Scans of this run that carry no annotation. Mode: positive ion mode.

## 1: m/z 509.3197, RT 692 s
ions <- data.frame(productMz = c(441.284),
  i = c(100))

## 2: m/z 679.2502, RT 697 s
ions <- data.frame(productMz = c(365.129, 337.098, 366.132, 338.103),
  i = c(100, 55, 18, 9))

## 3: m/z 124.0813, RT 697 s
ions <- data.frame(productMz = c(61.043, 42.037, 44.016, 83.063, 95.062, 62.931, 80.053),
  i = c(100, 43, 14, 7, 5, 4, 3))

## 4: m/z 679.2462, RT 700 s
ions <- data.frame(productMz = c(365.128, 337.098, 366.132, 338.102, 367.137),
  i = c(100, 53, 18, 8, 2))

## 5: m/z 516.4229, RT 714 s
ions <- data.frame(productMz = c(355.277, 327.247, 57.073, 356.281, 328.250, 127.113, 85.103, 67.057, 71.088, 109.103, 95.088, 357.282, 155.144, 81.073),
  i = c(100, 58, 42, 24, 13, 11, 6, 5, 4, 4, 4, 3, 3, 3))

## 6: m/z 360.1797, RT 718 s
ions <- data.frame(productMz = c(163.076, 105.036, 164.080, 106.039, 46.068, 77.041, 88.024),
  i = c(100, 71, 13, 7, 5, 3, 2))

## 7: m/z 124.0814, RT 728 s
ions <- data.frame(productMz = c(42.037, 61.043, 44.016, 83.064, 122.099, 62.932),
  i = c(100, 84, 27, 17, 15, 12))

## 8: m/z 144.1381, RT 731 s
ions <- data.frame(productMz = c(88.078, 62.932, 131.963, 121.968, 103.957, 64.930, 133.960, 112.090, 132.970, 105.958),
  i = c(100, 85, 41, 39, 18, 18, 9, 7, 5, 4))

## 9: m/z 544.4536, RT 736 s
ions <- data.frame(productMz = c(355.277, 383.307, 356.280, 57.073, 384.312, 71.088, 127.113, 85.104, 95.088, 155.143, 81.072, 357.283, 229.178),
  i = c(100, 37, 19, 18, 12, 11, 10, 10, 9, 7, 5, 3, 2))

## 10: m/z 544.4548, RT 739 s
ions <- data.frame(productMz = c(355.277, 383.308, 57.073, 384.311, 356.281, 85.104, 71.089, 127.113, 155.144, 81.074, 357.286, 95.088, 137.132, 193.010),
  i = c(100, 52, 24, 21, 20, 18, 16, 13, 12, 9, 6, 6, 5, 5))

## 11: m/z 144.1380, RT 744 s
ions <- data.frame(productMz = c(88.078, 62.932, 131.963, 121.968, 103.957, 64.929, 123.965, 133.962, 89.082, 57.073, 141.114, 71.052),
  i = c(100, 97, 54, 30, 17, 15, 13, 10, 9, 7, 6, 5))

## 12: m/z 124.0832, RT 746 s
ions <- data.frame(productMz = c(61.042, 42.037, 122.097, 83.063, 80.053, 43.041, 62.932),
  i = c(100, 93, 19, 14, 12, 12, 10))

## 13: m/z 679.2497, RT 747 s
ions <- data.frame(productMz = c(365.128, 337.098, 366.132, 338.101, 243.096, 367.132),
  i = c(100, 52, 20, 7, 3, 3))

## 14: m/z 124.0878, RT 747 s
ions <- data.frame(productMz = c(124.088, 42.037, 61.043, 83.063, 122.097, 44.017, 80.053, 62.931),
  i = c(100, 58, 54, 9, 7, 5, 4, 2))

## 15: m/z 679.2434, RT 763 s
ions <- data.frame(productMz = c(365.129, 337.099, 366.132, 338.102, 367.135),
  i = c(100, 50, 15, 10, 2))

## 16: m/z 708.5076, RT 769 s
ions <- data.frame(productMz = c(365.127, 495.252, 551.313, 663.433, 366.130, 496.258, 439.193, 552.317, 607.375, 608.377, 367.135, 664.433, 46.069, 497.263),
  i = c(100, 48, 24, 21, 20, 17, 11, 10, 9, 7, 7, 6, 6, 5))

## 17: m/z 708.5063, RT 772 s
ions <- data.frame(productMz = c(365.128, 366.133, 551.312, 495.251, 439.191, 663.433, 496.259, 552.316, 337.098, 367.139, 664.436, 607.364),
  i = c(100, 24, 20, 19, 7, 7, 6, 6, 5, 5, 4, 4))

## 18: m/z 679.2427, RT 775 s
ions <- data.frame(productMz = c(365.128, 337.099, 366.133, 338.102, 495.252, 663.437, 367.134),
  i = c(100, 60, 20, 11, 3, 3, 2))

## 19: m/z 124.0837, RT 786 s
ions <- data.frame(productMz = c(42.037, 61.042, 83.063, 122.098, 44.016, 62.932),
  i = c(100, 48, 11, 10, 7, 6))

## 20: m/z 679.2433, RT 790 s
ions <- data.frame(productMz = c(365.128, 337.098, 366.132, 338.102, 367.135),
  i = c(100, 54, 22, 9, 3))

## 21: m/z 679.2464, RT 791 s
ions <- data.frame(productMz = c(365.129, 337.098, 366.132, 338.101, 367.134),
  i = c(100, 54, 25, 9, 2))

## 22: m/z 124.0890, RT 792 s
ions <- data.frame(productMz = c(124.089, 42.037, 61.042, 122.098, 83.063, 44.016, 62.932),
  i = c(100, 68, 48, 17, 17, 10, 5))

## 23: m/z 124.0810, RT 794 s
ions <- data.frame(productMz = c(42.037, 61.043, 83.064, 122.099, 44.016),
  i = c(100, 56, 20, 19, 7))

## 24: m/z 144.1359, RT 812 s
ions <- data.frame(productMz = c(88.078, 62.932, 131.964, 121.967, 103.958, 64.930, 133.961, 123.966, 71.052, 89.080),
  i = c(100, 71, 29, 23, 20, 17, 15, 10, 9, 4))

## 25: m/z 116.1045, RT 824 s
ions <- data.frame(productMz = c(60.047, 57.073, 43.021, 113.110, 58.068),
  i = c(100, 21, 12, 3, 3))

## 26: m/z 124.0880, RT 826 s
ions <- data.frame(productMz = c(124.089, 42.037, 61.043, 83.063, 44.016, 122.098, 80.053),
  i = c(100, 66, 62, 18, 13, 9, 5))

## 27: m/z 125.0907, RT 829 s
ions <- data.frame(productMz = c(42.037, 83.064, 122.098, 43.040, 123.091, 123.058, 109.079, 62.932),
  i = c(100, 21, 10, 8, 7, 7, 6, 6))

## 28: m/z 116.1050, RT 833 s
ions <- data.frame(productMz = c(60.047, 57.073, 43.021, 61.052),
  i = c(100, 35, 20, 5))

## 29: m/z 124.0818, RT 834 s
ions <- data.frame(productMz = c(42.037, 61.043, 83.063, 62.933, 44.017, 122.099, 80.051),
  i = c(100, 60, 25, 9, 7, 7, 5))

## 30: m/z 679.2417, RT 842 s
ions <- data.frame(productMz = c(365.128, 337.098, 366.132, 338.102, 367.135),
  i = c(100, 51, 18, 10, 2))

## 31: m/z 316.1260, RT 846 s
ions <- data.frame(productMz = c(149.061, 105.036, 77.041, 187.010, 106.039, 150.066, 91.058, 72.047, 255.112),
  i = c(100, 44, 15, 14, 8, 8, 8, 7, 5))

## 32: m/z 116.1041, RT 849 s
ions <- data.frame(productMz = c(60.047, 57.073, 43.021, 74.100, 58.069, 42.038),
  i = c(100, 22, 13, 5, 4, 4))

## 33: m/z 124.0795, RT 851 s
ions <- data.frame(productMz = c(42.037, 61.043, 83.062, 80.052, 122.096, 64.932, 44.016),
  i = c(100, 63, 14, 9, 8, 5, 4))

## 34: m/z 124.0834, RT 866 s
ions <- data.frame(productMz = c(42.037, 61.042, 83.063, 122.099, 44.016, 62.933),
  i = c(100, 30, 16, 11, 9, 8))

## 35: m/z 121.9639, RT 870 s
ions <- data.frame(productMz = c(42.037, 61.042, 62.932, 83.063, 107.062, 79.058),
  i = c(100, 72, 20, 15, 14, 11))

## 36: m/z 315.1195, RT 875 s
ions <- data.frame(productMz = c(149.061, 105.036, 77.041, 150.064, 91.056, 106.038),
  i = c(100, 74, 13, 9, 5, 4))

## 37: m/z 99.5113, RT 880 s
ions <- data.frame(productMz = c(88.007, 57.938, 79.002, 89.004, 80.000, 59.933, 83.999, 98.003, 97.011, 74.940, 56.968, 79.021, 93.005, 84.948),
  i = c(100, 73, 65, 43, 40, 34, 31, 30, 28, 24, 18, 14, 12, 10))

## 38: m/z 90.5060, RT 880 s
ions <- data.frame(productMz = c(57.938, 59.933, 88.006, 79.002, 89.004, 61.931, 54.941, 74.940, 84.947, 83.941, 84.000, 75.001, 79.999, 71.032),
  i = c(100, 34, 21, 11, 10, 8, 4, 4, 4, 4, 4, 4, 3, 3))

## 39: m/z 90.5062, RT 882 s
ions <- data.frame(productMz = c(57.938, 59.933, 88.007, 79.002, 65.995, 89.005, 79.999, 75.000, 84.948, 84.000, 74.940, 61.930, 54.941, 55.937),
  i = c(100, 34, 26, 16, 7, 6, 6, 5, 5, 5, 5, 5, 4, 4))

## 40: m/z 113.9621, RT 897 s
ions <- data.frame(productMz = c(88.007, 57.938, 79.002, 89.005, 72.940, 97.012, 80.000, 59.933, 98.005, 83.999, 55.937, 99.000, 93.004, 84.997),
  i = c(100, 78, 72, 60, 59, 39, 32, 32, 27, 20, 18, 14, 10, 9))

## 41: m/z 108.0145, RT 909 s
ions <- data.frame(productMz = c(87.007, 78.001, 55.937, 82.999, 72.940, 81.940, 96.012, 68.996, 99.950, 97.002, 86.009, 77.003, 88.007, 82.002),
  i = c(100, 77, 40, 33, 27, 27, 17, 15, 11, 7, 7, 4, 3, 3))

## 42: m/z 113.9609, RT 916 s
ions <- data.frame(productMz = c(72.940, 88.007, 57.938, 79.002, 55.937, 59.933, 97.012, 89.004, 80.000, 83.999, 67.937, 90.950, 84.997, 98.964),
  i = c(100, 59, 51, 47, 28, 28, 27, 21, 19, 16, 7, 7, 6, 6))

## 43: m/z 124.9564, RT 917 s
ions <- data.frame(productMz = c(55.937, 72.940, 81.940, 109.946, 99.950, 100.946, 123.056, 57.938, 80.053, 84.961, 116.974, 71.943),
  i = c(100, 55, 46, 32, 28, 11, 10, 10, 9, 8, 5, 4))

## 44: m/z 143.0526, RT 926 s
ions <- data.frame(productMz = c(56.945, 97.971, 55.938, 72.940, 83.025, 113.965, 118.945, 126.968, 100.935, 128.940, 116.974, 84.962, 67.939, 57.938),
  i = c(100, 50, 37, 20, 14, 10, 9, 8, 8, 7, 6, 6, 5, 5))

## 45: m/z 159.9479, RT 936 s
ions <- data.frame(productMz = c(72.940, 55.938, 117.936, 74.936, 71.932, 100.946, 124.969, 89.942, 135.947, 116.978, 128.952, 90.950, 72.990, 115.962),
  i = c(100, 64, 26, 21, 17, 16, 15, 15, 11, 10, 10, 9, 8, 8))

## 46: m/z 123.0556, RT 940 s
ions <- data.frame(productMz = c(61.043, 55.937, 44.016, 123.057, 109.947, 72.940, 80.050, 81.940, 78.035, 78.987, 96.047, 99.950, 96.997, 62.047),
  i = c(100, 14, 12, 6, 6, 4, 4, 3, 3, 3, 3, 3, 3, 3))

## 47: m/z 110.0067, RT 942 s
ions <- data.frame(productMz = c(87.007, 78.001, 55.938, 82.999, 72.939, 81.940, 88.007, 79.002, 68.997, 96.011, 89.004, 99.950, 57.938, 83.999),
  i = c(100, 69, 33, 32, 23, 21, 16, 15, 15, 15, 11, 10, 9, 6))

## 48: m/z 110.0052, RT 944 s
ions <- data.frame(productMz = c(87.007, 78.001, 55.937, 82.999, 72.940, 81.940, 96.012, 57.938, 68.996, 97.011, 88.008, 84.000, 79.001, 99.950),
  i = c(100, 87, 40, 32, 31, 31, 27, 17, 16, 14, 9, 9, 9, 9))

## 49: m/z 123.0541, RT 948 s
ions <- data.frame(productMz = c(61.043, 78.987, 44.016, 55.937, 60.978, 84.963, 123.056),
  i = c(100, 17, 14, 12, 8, 5, 4))

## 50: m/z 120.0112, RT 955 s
ions <- data.frame(productMz = c(61.043, 44.016, 78.987, 58.068, 67.937, 72.940, 59.076, 60.976, 96.998),
  i = c(100, 25, 17, 9, 9, 8, 6, 6, 4))

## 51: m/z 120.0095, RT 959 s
ions <- data.frame(productMz = c(61.043, 78.987, 44.016, 118.088, 96.997, 58.067, 60.977, 85.010),
  i = c(100, 16, 15, 10, 8, 6, 6, 4))

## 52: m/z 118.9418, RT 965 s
ions <- data.frame(productMz = c(61.043, 44.016, 78.986, 67.938, 55.938, 96.998, 72.084, 108.964, 58.068, 72.028),
  i = c(100, 17, 13, 9, 7, 6, 5, 5, 4, 4))

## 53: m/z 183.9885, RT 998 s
ions <- data.frame(productMz = c(97.971, 56.945, 55.937, 113.966, 141.960, 72.940, 127.977, 100.934, 99.971, 128.940, 117.937, 118.945, 57.938, 145.931),
  i = c(100, 42, 19, 18, 14, 10, 8, 8, 6, 6, 5, 5, 5, 5))

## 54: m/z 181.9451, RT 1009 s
ions <- data.frame(productMz = c(97.971, 56.945, 141.959, 113.965, 55.937, 95.976, 72.940, 57.938, 159.971, 98.972, 99.971, 100.934, 115.982, 131.976),
  i = c(100, 45, 19, 13, 13, 7, 6, 5, 4, 4, 4, 3, 3, 2))

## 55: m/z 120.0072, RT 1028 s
ions <- data.frame(productMz = c(61.043, 44.016, 78.987, 118.088, 60.977, 96.997, 59.075, 60.047),
  i = c(100, 16, 14, 6, 5, 5, 4, 4))

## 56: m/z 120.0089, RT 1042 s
ions <- data.frame(productMz = c(61.043, 78.987, 118.088, 60.977, 44.016, 72.940, 58.068),
  i = c(100, 25, 13, 11, 10, 7, 5))

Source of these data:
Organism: Mus musculus
Acquired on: impact II
This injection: method: reversed-phase C18, positive mode, Impact II QTOF
Data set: Analysis of dietary 13C6 isotope tracing through untargeted metabolomics - Reversephasepositive part
Tags: Kidney
MassIVE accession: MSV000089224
